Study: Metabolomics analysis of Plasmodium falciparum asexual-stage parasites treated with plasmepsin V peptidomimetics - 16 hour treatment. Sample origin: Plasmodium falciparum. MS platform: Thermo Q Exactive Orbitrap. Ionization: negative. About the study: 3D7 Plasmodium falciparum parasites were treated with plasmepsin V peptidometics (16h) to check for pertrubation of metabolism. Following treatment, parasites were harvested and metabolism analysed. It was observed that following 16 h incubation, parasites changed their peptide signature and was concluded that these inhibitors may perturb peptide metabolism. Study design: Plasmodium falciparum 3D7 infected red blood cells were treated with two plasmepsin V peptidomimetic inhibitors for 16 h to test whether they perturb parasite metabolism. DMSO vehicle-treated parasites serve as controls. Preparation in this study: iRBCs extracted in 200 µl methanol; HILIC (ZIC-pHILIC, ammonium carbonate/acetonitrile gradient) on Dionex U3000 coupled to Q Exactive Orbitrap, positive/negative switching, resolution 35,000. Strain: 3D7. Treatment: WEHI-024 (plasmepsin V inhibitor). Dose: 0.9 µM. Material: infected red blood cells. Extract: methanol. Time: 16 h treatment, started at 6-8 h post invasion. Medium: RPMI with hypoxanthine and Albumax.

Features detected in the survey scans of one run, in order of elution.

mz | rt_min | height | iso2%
480.309 | 4.40 | 1.8e5 | -
122.952 | 4.40 | 1.4e5 | -
457.234 | 4.40 | 1.2e5 | -
91.177 | 4.40 | 1.2e5 | -
498.261 | 4.40 | 1.1e5 | -
864.571 | 4.40 | 1.0e5 | -
774.306 | 4.40 | 1.0e5 | -
453.282 | 4.40 | 9.9e4 | -
737.494 | 4.40 | 9.6e4 | -
160.098 | 4.40 | 6.8e4 | -
255.247 | 4.40 | 5.5e4 | -
409.236 | 4.41 | 2.2e5 | -
540.331 | 4.41 | 2.1e5 | -
932.585 | 4.41 | 1.3e5 | -
474.262 | 4.41 | 1.2e5 | -
641.313 | 4.41 | 1.1e5 | -
235.170 | 4.41 | 9.3e4 | -
351.034 | 4.41 | 5.5e4 | -
578.309 | 4.43 | 2.8e5 | -
141.092 | 4.43 | 1.9e5 | -
398.328 | 4.43 | 1.9e5 | -
542.347 | 4.43 | 1.8e5 | -
765.529 | 4.44 | 2.6e5 | -
476.278 | 4.44 | 1.9e5 | -
188.954 | 4.44 | 1.2e5 | -
122.977 | 4.44 | 1.0e5 | -
222.077 | 4.44 | 1.0e5 | -
952.555 | 4.44 | 8.6e4 | -
662.291 | 4.46 | 2.7e5 | -
271.166 | 4.46 | 1.9e5 | -
526.316 | 4.46 | 1.7e5 | -
684.274 | 4.46 | 1.5e5 | -
299.104 | 4.46 | 1.2e5 | -
768.258 | 4.46 | 9.8e4 | -
188.962 | 4.46 | 8.7e4 | -
188.925 | 4.47 | 1.6e5 | -
397.076 | 4.47 | 1.4e5 | -
353.112 | 4.47 | 1.3e5 | -
542.309 | 4.47 | 1.2e5 | -
224.057 | 4.47 | 1.1e5 | -
91.177 | 4.47 | 1.1e5 | -
463.049 | 4.47 | 9.7e4 | -
957.658 | 4.47 | 9.3e4 | -
473.860 | 4.47 | 5.6e4 | -
410.240 | 4.47 | 5.6e4 | -
192.067 | 4.49 | 2.7e5 | -
357.083 | 4.49 | 2.3e5 | -
381.203 | 4.49 | 1.6e5 | -
436.284 | 4.49 | 1.1e5 | -
726.543 | 4.49 | 1.0e5 | -
268.117 | 4.49 | 9.1e4 | -
1008.503 | 4.49 | 9.0e4 | -
671.467 | 4.49 | 8.4e4 | -
877.699 | 4.49 | 5.2e4 | -
431.868 | 4.50 | 1.4e5 | -
122.958 | 4.50 | 1.1e5 | -
100.979 | 4.50 | 9.9e4 | -
266.067 | 4.50 | 8.4e4 | -
236.105 | 4.50 | 5.3e4 | -
188.922 | 4.52 | 1.9e5 | -
116.934 | 4.52 | 1.8e5 | -
298.114 | 4.52 | 9.5e4 | -
185.119 | 4.52 | 9.0e4 | -
869.578 | 4.52 | 8.9e4 | -
167.108 | 4.53 | 1.2e5 | -
228.160 | 4.53 | 1.1e5 | -
773.534 | 4.53 | 9.0e4 | -
268.606 | 4.55 | 1.5e5 | -
127.077 | 4.55 | 1.4e5 | -
526.219 | 4.55 | 1.0e5 | -
153.092 | 4.55 | 8.1e4 | -
187.134 | 4.57 | 2.3e5 | -
667.925 | 4.57 | 1.9e5 | -
260.591 | 4.57 | 1.4e5 | -
145.087 | 4.57 | 1.2e5 | -
213.113 | 4.57 | 9.5e4 | -
122.000 | 4.57 | 8.4e4 | -
120.045 | 4.58 | 2.1e5 | -
188.968 | 4.58 | 1.7e5 | -
188.906 | 4.58 | 1.4e5 | -
210.041 | 4.58 | 1.2e5 | -
228.888 | 4.58 | 1.0e5 | -
824.502 | 4.58 | 9.5e4 | -
271.109 | 4.60 | 1.9e5 | -
699.482 | 4.61 | 2.7e5 | -
464.301 | 4.61 | 2.4e5 | -
194.082 | 4.61 | 1.9e5 | -
183.103 | 4.61 | 1.4e5 | -
783.463 | 4.61 | 1.4e5 | -
169.087 | 4.61 | 1.4e5 | -
930.572 | 4.61 | 1.1e5 | -
196.062 | 4.63 | 3.5e5 | -
535.312 | 4.63 | 3.3e5 | -
185.082 | 4.63 | 2.9e5 | -
173.118 | 4.63 | 2.9e5 | -
193.051 | 4.63 | 2.7e5 | -
129.056 | 4.63 | 2.5e5 | -
189.113 | 4.63 | 2.4e5 | -
557.294 | 4.63 | 2.2e5 | -
171.066 | 4.63 | 2.2e5 | -
201.113 | 4.63 | 1.9e5 | -
579.275 | 4.63 | 1.9e5 | -
765.579 | 4.63 | 1.7e5 | -
373.141 | 4.63 | 1.7e5 | -
199.098 | 4.63 | 1.5e5 | -
260.054 | 4.63 | 1.5e5 | -
217.108 | 4.63 | 1.5e5 | -
175.097 | 4.63 | 1.4e5 | -
517.274 | 4.63 | 7.8e4 | -
163.994 | 4.63 | 6.6e4 | -
226.072 | 4.63 | 6.5e4 | -
101.061 | 4.64 | 3.5e5 | -
256.082 | 4.64 | 3.0e5 | -
143.071 | 4.64 | 2.6e5 | -
173.082 | 4.64 | 2.5e5 | -
227.129 | 4.64 | 2.3e5 | -
639.344 | 4.64 | 2.0e5 | -
203.093 | 4.64 | 1.4e5 | -
157.051 | 4.64 | 1.3e5 | -
186.972 | 4.66 | 1.9e5 | -
170.082 | 4.66 | 1.5e5 | -
159.066 | 4.66 | 6.6e4 | -
162.056 | 4.66 | 6.0e4 | -
257.151 | 4.66 | 5.6e4 | -
224.166 | 4.67 | 1.7e5 | -
143.035 | 4.67 | 1.2e5 | -
826.733 | 4.69 | 1.6e5 | -
273.925 | 4.69 | 1.6e5 | -
537.833 | 4.69 | 1.4e5 | -
618.584 | 4.69 | 1.1e5 | -
100.993 | 4.69 | 8.9e4 | -
188.906 | 4.70 | 2.6e5 | -
228.969 | 4.70 | 2.4e5 | -
228.888 | 4.70 | 1.9e5 | -
123.902 | 4.70 | 1.8e5 | -
715.513 | 4.70 | 1.5e5 | -
227.167 | 4.70 | 1.5e5 | -
122.951 | 4.70 | 1.5e5 | -
100.973 | 4.70 | 1.4e5 | -
695.510 | 4.70 | 1.3e5 | -
100.997 | 4.70 | 1.2e5 | -
96.970 | 4.70 | 6.0e4 | -
123.971 | 4.72 | 3.0e5 | -
188.911 | 4.72 | 2.4e5 | -
228.894 | 4.72 | 2.1e5 | -
122.958 | 4.72 | 1.7e5 | -
294.869 | 4.72 | 1.6e5 | -
100.975 | 4.72 | 1.2e5 | -
206.047 | 4.73 | 1.9e5 | -
613.299 | 4.75 | 1.2e5 | -
188.957 | 4.76 | 3.4e5 | -
190.054 | 4.76 | 1.5e5 | -
228.888 | 4.78 | 1.8e5 | -
380.890 | 4.78 | 1.1e5 | -
864.721 | 4.78 | 6.0e4 | -
179.059 | 4.79 | 1.1e5 | -
630.833 | 4.79 | 6.2e4 | -
368.885 | 4.81 | 3.3e5 | -
122.983 | 4.81 | 1.4e5 | -
222.915 | 4.81 | 1.3e5 | -
674.798 | 4.81 | 1.1e5 | -
313.918 | 4.83 | 3.3e5 | -
167.961 | 4.83 | 2.9e5 | -
359.125 | 4.83 | 1.6e5 | -
168.962 | 4.83 | 1.5e5 | -
228.901 | 4.83 | 1.2e5 | -
274.926 | 4.83 | 1.0e5 | -
188.972 | 4.84 | 2.1e5 | -
188.912 | 4.84 | 1.9e5 | -
228.975 | 4.84 | 1.8e5 | -
162.967 | 4.84 | 6.9e4 | -
775.550 | 4.84 | 6.1e4 | -
328.879 | 4.84 | 5.4e4 | -
169.098 | 4.87 | 2.0e5 | -
379.890 | 4.87 | 1.5e5 | -
694.808 | 4.87 | 1.0e5 | -
845.644 | 4.87 | 9.2e4 | -
441.891 | 4.87 | 8.2e4 | -
440.837 | 4.87 | 6.1e4 | -
983.671 | 4.87 | 6.0e4 | -
228.908 | 4.89 | 2.9e5 | -
294.869 | 4.89 | 1.8e5 | -
621.817 | 4.89 | 1.5e5 | -
100.979 | 4.89 | 1.3e5 | -
377.983 | 4.89 | 1.1e5 | -
666.282 | 4.89 | 1.0e5 | -
101.989 | 4.90 | 2.0e5 | -
228.969 | 4.90 | 1.2e5 | -
294.876 | 4.90 | 1.1e5 | -
156.943 | 4.90 | 1.0e5 | -
290.932 | 4.90 | 9.4e4 | -
124.972 | 4.92 | 2.7e5 | -
188.967 | 4.92 | 1.4e5 | -
833.516 | 4.92 | 1.1e5 | -
758.765 | 4.92 | 5.8e4 | -
188.922 | 4.93 | 3.4e5 | -
122.958 | 4.93 | 2.1e5 | -
334.855 | 4.93 | 1.3e5 | -
268.117 | 4.93 | 1.1e5 | -
485.854 | 4.95 | 1.7e5 | -
599.832 | 4.95 | 1.0e5 | -
506.793 | 4.95 | 6.6e4 | -
431.868 | 4.96 | 2.9e5 | -
303.909 | 4.96 | 2.4e5 | -
122.977 | 4.96 | 1.7e5 | -
125.900 | 4.96 | 1.2e5 | -
957.656 | 4.96 | 9.9e4 | -
453.850 | 4.98 | 3.0e5 | -
442.864 | 4.98 | 2.1e5 | -
837.551 | 4.98 | 9.8e4 | -
145.979 | 5.00 | 2.1e5 | -
652.788 | 5.00 | 2.0e5 | -
970.687 | 5.00 | 1.5e5 | -
838.561 | 5.00 | 1.0e5 | -
524.869 | 5.01 | 1.4e5 | -
141.982 | 5.01 | 1.2e5 | -
227.202 | 5.01 | 9.7e4 | -
847.591 | 5.03 | 1.1e5 | -
902.540 | 5.03 | 5.3e4 | -
185.971 | 5.04 | 3.1e5 | -
614.802 | 5.04 | 1.5e5 | -
400.814 | 5.04 | 1.3e5 | -
643.798 | 5.04 | 1.3e5 | -
792.550 | 5.04 | 1.3e5 | -
864.726 | 5.04 | 9.9e4 | -
221.082 | 5.04 | 5.3e4 | -
188.967 | 5.06 | 2.7e5 | -
188.907 | 5.06 | 2.5e5 | -
228.969 | 5.06 | 2.3e5 | -
228.889 | 5.06 | 2.0e5 | -
122.958 | 5.06 | 1.7e5 | -
122.982 | 5.06 | 1.7e5 | -
122.977 | 5.06 | 1.6e5 | -
188.916 | 5.06 | 1.5e5 | -
122.951 | 5.06 | 1.4e5 | -
228.901 | 5.06 | 1.3e5 | -
780.764 | 5.06 | 1.2e5 | -
312.011 | 5.06 | 1.2e5 | -
294.958 | 5.06 | 1.1e5 | -
100.973 | 5.06 | 1.1e5 | -
347.909 | 5.06 | 6.1e4 | -
400.955 | 5.06 | 5.6e4 | -
295.405 | 5.07 | 3.1e5 | -
100.996 | 5.07 | 1.2e5 | -
334.961 | 5.07 | 1.1e5 | -
270.929 | 5.07 | 9.0e4 | -
294.859 | 5.07 | 5.5e4 | -
164.964 | 5.09 | 1.2e5 | -
100.979 | 5.10 | 1.3e5 | -
905.560 | 5.10 | 7.7e4 | -
584.357 | 5.10 | 5.5e4 | -
548.826 | 5.12 | 1.0e5 | -
762.512 | 5.12 | 9.7e4 | -
557.843 | 5.12 | 5.8e4 | -
314.918 | 5.14 | 2.0e5 | -
780.590 | 5.14 | 5.5e4 | -
473.860 | 5.15 | 2.1e5 | -
601.806 | 5.15 | 1.9e5 | -
156.943 | 5.15 | 8.7e4 | -
666.282 | 5.17 | 9.1e4 | -
790.546 | 5.17 | 5.3e4 | -
188.925 | 5.18 | 3.4e5 | -
441.864 | 5.18 | 2.9e5 | -
228.913 | 5.18 | 2.6e5 | -
507.835 | 5.18 | 2.6e5 | -
705.799 | 5.18 | 1.2e5 | -
845.645 | 5.18 | 1.0e5 | -
950.692 | 5.20 | 1.1e5 | -
686.280 | 5.20 | 9.4e4 | -
172.134 | 5.21 | 1.4e5 | -
269.928 | 5.21 | 1.2e5 | -
163.994 | 5.21 | 1.2e5 | -
91.639 | 5.21 | 9.2e4 | -
508.836 | 5.23 | 1.8e5 | -
749.766 | 5.23 | 1.7e5 | -
719.264 | 5.23 | 1.1e5 | -
188.911 | 5.24 | 2.2e5 | -
188.962 | 5.24 | 2.0e5 | -
228.894 | 5.24 | 1.7e5 | -
102.990 | 5.24 | 1.6e5 | -
228.975 | 5.24 | 1.3e5 | -
294.849 | 5.24 | 8.6e4 | -
441.891 | 5.24 | 8.0e4 | -
122.977 | 5.26 | 1.5e5 | -
420.878 | 5.26 | 1.1e5 | -
833.516 | 5.26 | 9.4e4 | -
864.723 | 5.26 | 5.5e4 | -
142.982 | 5.28 | 9.6e4 | -
208.062 | 5.28 | 5.2e4 | -
526.834 | 5.29 | 2.5e5 | -
837.551 | 5.29 | 1.1e5 | -
506.871 | 5.29 | 6.1e4 | -
801.510 | 5.31 | 5.2e4 | -
613.801 | 5.32 | 2.9e5 | -
800.774 | 5.32 | 9.2e4 | -
473.860 | 5.34 | 2.0e5 | -
537.833 | 5.34 | 1.5e5 | -
334.855 | 5.34 | 1.1e5 | -
845.645 | 5.34 | 8.6e4 | -
719.764 | 5.35 | 1.2e5 | -
644.600 | 5.35 | 8.0e4 | -
877.706 | 5.37 | 2.1e5 | -
227.202 | 5.37 | 5.2e4 | -
188.954 | 5.38 | 2.6e5 | -
122.977 | 5.38 | 1.9e5 | -
683.441 | 5.38 | 1.7e5 | -
789.404 | 5.38 | 6.9e4 | -
769.771 | 5.38 | 5.1e4 | -
122.980 | 5.40 | 7.9e4 | -
188.907 | 5.42 | 2.3e5 | -
485.854 | 5.42 | 1.8e5 | -
674.798 | 5.42 | 1.6e5 | -
122.951 | 5.42 | 1.6e5 | -
116.934 | 5.42 | 1.1e5 | -
206.970 | 5.42 | 1.1e5 | -
100.974 | 5.42 | 1.0e5 | -
694.808 | 5.42 | 9.5e4 | -
208.954 | 5.43 | 2.7e5 | -
188.968 | 5.43 | 1.8e5 | -
228.913 | 5.43 | 1.7e5 | -
122.983 | 5.43 | 1.1e5 | -
774.546 | 5.45 | 1.1e5 | -
908.709 | 5.46 | 3.4e5 | -
736.797 | 5.46 | 9.4e4 | -
486.855 | 5.46 | 8.2e4 | -
117.929 | 5.46 | 5.7e4 | -
400.814 | 5.48 | 1.0e5 | -
800.507 | 5.49 | 1.6e5 | -
633.297 | 5.49 | 9.4e4 | -
568.833 | 5.51 | 3.0e5 | -
94.981 | 5.51 | 2.6e5 | -
146.980 | 5.51 | 1.7e5 | -
100.002 | 5.51 | 1.2e5 | -
743.544 | 5.52 | 1.4e5 | -
931.695 | 5.52 | 1.0e5 | -
747.791 | 5.52 | 8.7e4 | -
732.094 | 5.54 | 1.3e5 | -
116.934 | 5.54 | 1.1e5 | -
560.317 | 5.56 | 9.8e4 | -
958.662 | 5.56 | 8.4e4 | -
294.876 | 5.57 | 1.0e5 | -
206.930 | 5.57 | 9.8e4 | -
294.959 | 5.57 | 6.0e4 | -
663.807 | 5.59 | 1.5e5 | -
334.918 | 5.59 | 1.1e5 | -
863.566 | 5.59 | 9.3e4 | -
228.969 | 5.60 | 1.4e5 | -
754.085 | 5.60 | 1.1e5 | -
760.755 | 5.60 | 1.1e5 | -
125.900 | 5.60 | 1.0e5 | -
188.972 | 5.62 | 2.2e5 | -
100.997 | 5.62 | 1.0e5 | -
705.798 | 5.62 | 9.1e4 | -
495.841 | 5.63 | 1.7e5 | -
325.904 | 5.63 | 1.3e5 | -
504.859 | 5.63 | 8.7e4 | -
188.916 | 5.65 | 1.4e5 | -
826.732 | 5.68 | 1.2e5 | -
100.973 | 5.68 | 6.6e4 | -
122.958 | 5.70 | 1.4e5 | -
786.533 | 5.70 | 1.3e5 | -
116.934 | 5.70 | 1.0e5 | -
641.824 | 5.71 | 8.0e4 | -
652.790 | 5.73 | 9.8e4 | -
780.591 | 5.74 | 8.5e4 | -
420.877 | 5.76 | 1.2e5 | -
122.000 | 5.76 | 1.0e5 | -
599.832 | 5.76 | 9.5e4 | -
630.834 | 5.76 | 9.3e4 | -
791.595 | 5.76 | 9.2e4 | -
486.855 | 5.76 | 9.1e4 | -
548.827 | 5.76 | 7.1e4 | -
515.850 | 5.78 | 1.2e5 | -
560.817 | 5.78 | 8.4e4 | -
775.551 | 5.78 | 7.9e4 | -
764.517 | 5.78 | 6.3e4 | -
897.709 | 5.79 | 1.7e5 | -
188.911 | 5.79 | 1.5e5 | -
228.895 | 5.79 | 1.3e5 | -
728.562 | 5.81 | 1.3e5 | -
860.049 | 5.81 | 8.7e4 | -
833.745 | 5.82 | 9.5e4 | -
745.559 | 5.85 | 1.8e5 | -
154.994 | 5.85 | 1.7e5 | -
116.934 | 5.85 | 9.5e4 | -
769.773 | 5.85 | 8.4e4 | -
864.721 | 5.85 | 8.2e4 | -
732.094 | 5.87 | 1.6e5 | -
282.940 | 5.87 | 1.3e5 | -
760.755 | 5.87 | 1.2e5 | -
789.406 | 5.87 | 1.0e5 | -
758.774 | 5.87 | 9.8e4 | -
828.536 | 5.87 | 7.7e4 | -
158.991 | 5.89 | 2.4e5 | -
959.666 | 5.89 | 9.2e4 | -
801.509 | 5.89 | 7.3e4 | -
122.958 | 5.90 | 1.3e5 | -
228.901 | 5.90 | 1.1e5 | -
144.046 | 5.90 | 9.4e4 | -
580.814 | 5.90 | 7.6e4 | -
